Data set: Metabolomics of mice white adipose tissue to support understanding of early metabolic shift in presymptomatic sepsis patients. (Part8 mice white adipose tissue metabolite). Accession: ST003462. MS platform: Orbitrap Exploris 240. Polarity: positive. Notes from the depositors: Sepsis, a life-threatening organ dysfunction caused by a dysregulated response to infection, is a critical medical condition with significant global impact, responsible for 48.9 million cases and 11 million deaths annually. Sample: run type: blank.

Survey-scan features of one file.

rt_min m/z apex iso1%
1.91 75.044 5.5e4 -
1.91 173.961 5.2e4 -
1.91 295.892 4.5e4 -
1.91 203.223 4.4e4 -
1.91 225.126 3.8e4 -
1.91 88.968 3.8e4 -
1.91 119.070 3.4e4 -
1.92 74.096 3.2e5 -
1.92 163.977 3.6e4 -
1.92 149.081 3.4e4 -
1.92 192.972 2.8e4 -
1.94 88.076 2.4e5 -
1.94 104.963 8.0e4 -
1.95 150.969 1.8e5 -
1.96 132.958 2.9e5 -
1.96 146.118 1.4e5 -
1.96 184.118 2.5e4 -
2.05 330.337 3.7e4 -
2.06 294.920 2.9e4 -
2.19 106.086 3.4e5 -
2.19 88.076 2.6e5 -
2.19 116.071 2.1e5 -
2.19 156.063 4.0e4 -
2.26 185.185 8.2e4 -
2.51 97.966 4.8e4 -
2.51 107.974 4.8e4 -
2.55 152.107 3.4e4 -
2.63 104.071 2.3e5 -
2.63 74.060 1.9e5 -
2.63 86.060 1.0e5 -
2.85 135.969 4.2e5 -
2.88 69.045 3.5e5 -
2.88 88.112 3.9e4 -
2.93 192.159 4.7e4 -
3.20 263.889 2.7e5 -
3.20 177.972 3.0e4 -
3.22 139.965 3.6e4 -
3.30 266.873 3.4e4 -
3.35 137.970 8.3e4 -
3.50 88.076 2.3e5 -
3.50 282.883 1.3e5 -
3.51 318.792 7.3e4 -
3.54 152.057 1.1e5 -
3.61 280.905 3.3e4 -
3.64 314.314 4.3e4 -
3.69 136.062 4.0e4 -
3.69 281.876 2.9e4 -
3.71 261.894 4.2e4 -
3.72 481.725 4.1e4 -
3.74 88.076 2.2e5 -
3.74 265.889 5.7e4 -
3.74 262.877 4.9e4 -
3.77 175.988 5.6e4 -
3.82 464.722 6.4e4 -
3.85 148.097 9.6e4 -
3.85 90.948 7.6e4 -
3.85 136.953 7.3e4 -
3.85 133.974 2.9e4 -
3.86 87.968 5.0e4 -
3.90 264.873 3.4e5 -
3.90 74.096 2.0e5 -
3.90 336.803 5.7e4 -
3.90 314.850 3.0e4 -
3.90 283.900 2.7e4 -
3.98 118.959 4.1e4 -
3.99 134.961 9.5e4 -
4.00 97.162 3.5e5 -
4.00 74.096 1.9e5 -
4.00 221.113 3.9e4 -
4.01 115.963 1.1e5 -
4.01 359.041 9.4e4 -
4.01 360.025 8.4e4 15
4.01 132.065 5.2e4 -
4.01 487.944 5.1e4 -
4.01 246.085 3.5e4 -
4.01 405.022 3.3e4 -
4.01 410.002 3.0e4 -
4.02 478.397 2.0e5 18
4.02 337.241 1.8e5 -
4.02 383.247 1.6e5 16
4.02 618.548 1.4e5 26
4.02 532.317 1.3e5 41
4.02 164.147 1.2e5 -
4.02 287.087 1.1e5 -
4.02 813.624 1.1e5 48
4.02 531.815 9.4e4 -
4.02 504.855 8.3e4 71
4.02 143.162 7.9e4 -
4.02 533.318 6.6e4 41
4.02 240.094 5.5e4 -
4.02 483.172 5.4e4 -
4.02 673.475 5.3e4 -
4.02 259.092 5.3e4 -
4.02 718.473 5.3e4 38
4.02 578.324 5.0e4 -
4.02 273.108 4.9e4 -
4.02 116.962 4.4e4 -
4.02 574.929 4.2e4 88
4.02 260.100 4.2e4 -
4.02 308.249 3.9e4 -
4.02 373.218 3.8e4 -
4.02 264.071 3.4e4 -
4.02 77.965 3.2e4 -
4.02 241.092 3.1e4 -
4.02 583.096 2.8e4 -
4.02 700.434 2.6e4 -
4.02 434.779 2.6e4 -
4.02 499.373 2.6e4 -
4.03 477.391 3.4e5 -
4.03 382.239 1.5e5 -
4.03 812.618 7.3e4 -
4.03 617.542 6.7e4 -
4.03 283.093 6.5e4 -
4.03 531.314 5.6e4 -
4.03 336.235 4.3e4 -
4.03 504.352 4.0e4 -
4.03 672.469 3.8e4 -
4.03 717.467 3.7e4 -
4.03 361.041 2.9e4 -
4.03 292.244 2.8e4 -
4.03 515.845 2.8e4 -
4.03 342.015 2.8e4 -
4.03 339.242 2.8e4 -
4.04 241.083 1.3e5 -
4.04 476.384 1.3e5 -
4.04 381.233 4.3e4 -
4.04 159.946 3.8e4 -
4.04 530.814 3.7e4 -
4.04 458.942 3.0e4 -
4.06 140.152 3.7e5 -
4.06 94.147 1.9e5 -
4.06 475.378 3.8e4 -
4.08 139.146 4.2e4 -
4.09 93.140 2.6e4 -
4.10 107.974 4.0e4 -
4.12 114.066 6.3e4 -
4.14 252.144 9.9e4 -
4.15 69.045 4.3e5 -
4.15 163.940 9.0e4 -
4.15 181.951 3.8e4 -
4.17 88.076 2.2e5 -
4.18 162.956 2.3e5 -
4.18 313.310 1.8e5 -
4.18 94.065 4.6e4 -
4.18 460.830 3.4e4 -
4.18 463.808 3.3e4 -
4.18 180.967 3.0e4 -
4.18 464.825 3.0e4 -
4.19 470.812 8.4e4 -
4.19 400.800 4.9e4 -
4.19 480.836 4.9e4 -
4.19 81.954 4.8e4 -
4.19 488.822 4.8e4 -
4.19 422.804 4.5e4 -
4.19 482.834 4.0e4 -
4.19 294.908 4.0e4 -
4.19 258.251 2.9e4 -
4.20 74.096 3.5e5 -
4.20 484.828 1.5e5 -
4.20 79.956 1.1e5 -
4.20 467.801 7.8e4 20
4.20 136.986 5.7e4 -
4.20 279.884 3.0e4 -
4.21 462.825 1.2e5 -
4.21 363.790 7.8e4 -
4.21 336.803 4.6e4 -
4.21 466.818 2.8e4 -
4.21 309.870 2.7e4 -
4.21 240.123 2.6e4 -
4.23 148.977 1.9e5 -
4.23 119.959 1.8e5 -
4.23 98.980 2.8e4 -
4.23 145.954 2.7e4 -
4.24 88.076 2.4e5 -
4.24 103.050 8.1e4 -
4.24 381.800 5.9e4 -
4.24 96.982 5.0e4 -
4.24 178.123 4.4e4 -
4.24 92.996 2.6e4 -
4.25 74.096 4.1e5 5
4.25 254.139 1.2e5 15
4.25 294.920 2.9e4 -
4.26 90.055 4.9e4 -
4.27 137.046 6.1e4 -
4.27 426.798 2.6e4 -
4.28 121.954 6.5e4 -
4.28 675.251 3.5e4 -
4.28 100.039 2.8e4 -
4.30 165.055 4.1e4 -
4.30 279.055 3.8e4 -
4.30 120.058 3.5e4 -
4.30 324.053 3.4e4 -
4.30 102.972 3.3e4 -
4.31 118.966 1.9e5 -
4.31 123.055 9.7e4 -
4.31 225.126 8.9e4 -
4.31 97.040 3.7e4 -
4.32 88.076 2.6e5 -
4.32 80.052 4.5e4 -
4.32 127.087 2.7e4 -
4.33 295.891 7.4e4 -
4.33 181.026 5.9e4 -
4.34 75.044 1.1e5 -
4.35 119.070 6.8e4 -
4.35 114.066 6.1e4 -
4.35 93.055 5.3e4 -
4.35 166.107 3.7e4 -
4.35 101.107 3.6e4 -
4.35 205.047 3.1e4 -
4.37 146.118 4.2e5 9
4.37 431.819 9.5e4 -
4.37 190.988 2.7e4 -
4.38 86.096 5.8e4 -
4.38 184.118 5.0e4 -
4.39 72.044 6.7e4 -
4.40 106.086 2.7e4 -
4.42 150.091 4.2e4 -
4.44 192.159 3.0e4 -
4.44 277.881 2.7e4 -
4.46 485.811 7.5e4 -
4.50 464.722 6.1e4 -
4.50 143.082 2.6e4 -
4.55 511.200 6.0e4 -
4.55 513.678 4.1e4 -
4.55 109.076 2.8e4 -
4.56 130.050 4.7e4 -
4.60 268.154 4.4e4 -
4.61 241.128 3.7e4 -
4.62 150.969 4.2e5 -
4.63 112.051 1.3e5 -
4.63 217.101 2.6e4 -
4.66 266.139 4.8e4 -
4.66 260.878 3.1e4 -
4.67 210.112 2.0e5 12
4.67 96.044 1.5e5 -
4.67 136.062 1.1e5 -
4.67 189.087 1.0e5 -
4.67 168.066 3.1e4 -
4.67 152.057 2.8e4 -
4.68 202.180 2.8e5 10
4.68 149.081 1.4e5 -
4.68 166.107 7.6e4 -
4.68 171.063 7.3e4 -
4.69 119.090 6.4e4 -
4.71 129.052 2.7e4 -
4.72 250.144 1.6e5 19
4.72 194.105 3.6e4 -
4.72 282.170 2.9e4 -
4.73 252.123 1.7e5 16
4.73 139.050 9.1e4 -
4.73 124.097 3.2e4 -
4.74 152.071 3.5e4 -
4.74 195.115 3.0e4 -
4.74 582.658 2.6e4 -
4.75 172.170 7.8e4 -
4.75 135.044 6.4e4 -
4.75 163.061 3.2e4 -
4.77 158.154 1.6e5 -
4.77 121.040 5.5e4 -
4.79 89.071 7.4e4 -
4.79 264.123 3.8e4 -
4.79 300.290 2.8e4 -
4.80 123.092 7.9e4 -
4.82 178.108 3.3e4 -
4.82 158.081 3.0e4 -
4.83 236.128 3.6e5 13
4.84 217.068 1.0e5 -
4.85 192.087 4.4e4 -
4.86 177.076 7.7e4 -
4.86 103.979 4.9e4 -
4.86 163.123 3.3e4 -
4.90 218.139 2.7e4 -
4.90 135.065 2.5e4 -
4.91 114.066 7.0e4 -
4.91 160.108 3.8e4 -
4.95 238.144 3.0e5 -
4.95 117.055 1.4e5 -
4.95 135.102 7.3e4 -
4.95 81.070 6.5e4 -
4.95 117.091 5.5e4 -
4.95 99.080 3.7e4 -
4.95 122.974 2.9e4 -
4.95 71.086 2.7e4 -
4.96 74.060 2.6e5 -
4.96 178.123 1.3e5 13
4.96 156.138 3.2e4 -
4.97 187.058 2.8e4 -
4.97 165.076 2.6e4 -
4.99 168.102 3.7e4 -
5.00 166.072 2.7e4 -
5.01 233.175 4.2e4 -
5.02 199.169 3.2e4 -
5.05 282.170 6.2e4 27
5.05 216.085 4.2e4 -
5.06 199.128 7.2e4 -
5.06 137.046 3.1e4 -
5.06 417.840 2.7e4 -
5.07 181.107 4.3e4 -
5.10 129.055 2.6e4 -
5.11 98.060 3.5e4 -
5.12 130.159 6.6e4 -
5.12 70.065 3.5e4 -
5.13 95.086 3.6e4 -
5.15 173.078 1.4e5 -
5.15 168.123 1.3e5 -
5.15 133.086 1.2e5 -
5.15 159.013 1.0e5 -
5.15 217.106 2.8e4 -
5.16 460.780 3.6e4 -
5.16 212.149 2.7e4 -
5.17 429.824 2.6e4 -
5.18 69.045 4.2e5 -
5.18 114.055 5.5e4 -
5.18 187.155 5.4e4 -
5.18 173.029 3.6e4 -
5.19 236.128 3.1e5 14
5.20 99.044 3.9e5 -
5.20 71.049 5.8e4 -
5.20 132.102 4.8e4 -
5.23 149.961 1.0e5 -
5.24 228.232 4.0e4 -
5.24 254.160 3.5e4 -
5.24 372.257 2.7e4 -
5.24 206.102 2.5e4 -
5.26 264.159 6.2e4 -
5.26 115.037 4.0e4 -
5.26 227.128 3.3e4 -
5.26 420.319 2.5e4 -
5.28 165.031 2.9e5 6
5.28 175.090 4.3e4 -
5.28 127.015 3.1e4 -
5.29 245.100 4.2e5 11
5.29 261.073 3.6e4 -
5.30 240.144 1.3e5 -
5.30 131.070 1.2e5 -
5.30 224.122 1.2e5 -
5.30 152.057 1.2e5 -
5.30 431.778 3.7e4 -
5.31 183.102 2.9e4 -
5.32 122.096 9.8e4 -
5.32 175.096 3.2e4 -
5.34 142.086 4.5e4 -
5.34 184.060 3.1e4 -
5.36 378.813 3.4e4 -
5.37 269.248 3.5e4 -
5.37 499.828 2.8e4 -
5.38 250.144 2.9e5 18
5.38 276.108 1.7e5 14
5.38 115.075 4.2e4 -
5.38 186.076 3.6e4 -
5.39 517.778 4.9e4 -
5.41 101.060 6.8e4 -
5.41 132.138 5.1e4 -
5.41 185.092 3.9e4 -
5.41 116.107 3.1e4 -
5.41 167.972 2.6e4 -
5.42 97.076 3.0e5 -
5.42 248.901 4.9e4 -
5.42 247.115 4.0e4 -
5.42 170.129 2.7e4 -
5.43 268.104 4.1e5 11
5.43 138.128 3.4e4 -
5.44 88.112 4.1e4 -
5.44 183.113 2.7e4 -
5.45 481.817 3.1e4 -
5.45 326.217 2.7e4 -
5.45 152.969 2.5e4 -
5.47 314.850 7.5e4 -
5.47 278.889 5.5e4 -
5.47 281.912 5.4e4 -
5.47 282.170 4.9e4 -
5.47 141.000 4.7e4 -
5.47 131.951 2.6e4 -
5.48 252.109 3.6e5 11
5.48 130.963 6.4e4 -
5.48 236.072 3.5e4 -
5.49 239.149 2.9e5 -
5.49 136.062 1.2e5 -
5.50 391.013 6.7e4 -
5.50 122.009 5.9e4 -
5.51 686.334 1.8e5 121
5.51 573.807 1.3e5 -
5.51 296.043 1.2e5 -
5.51 272.066 1.0e5 -
5.51 405.004 6.3e4 -
5.51 418.188 5.7e4 -
5.51 519.916 5.2e4 -
5.52 595.288 4.3e5 -
5.52 479.763 4.2e5 -
5.52 811.850 3.8e5 144
5.52 611.261 3.5e5 -
5.52 628.233 3.5e5 76
5.52 974.488 3.4e5 -
5.52 697.822 3.2e5 105
5.52 623.255 3.2e5 60
5.52 973.484 3.0e5 -
5.52 679.348 3.0e5 -
5.52 195.112 2.9e5 -
5.52 745.429 2.9e5 -
5.52 109.092 2.8e5 -
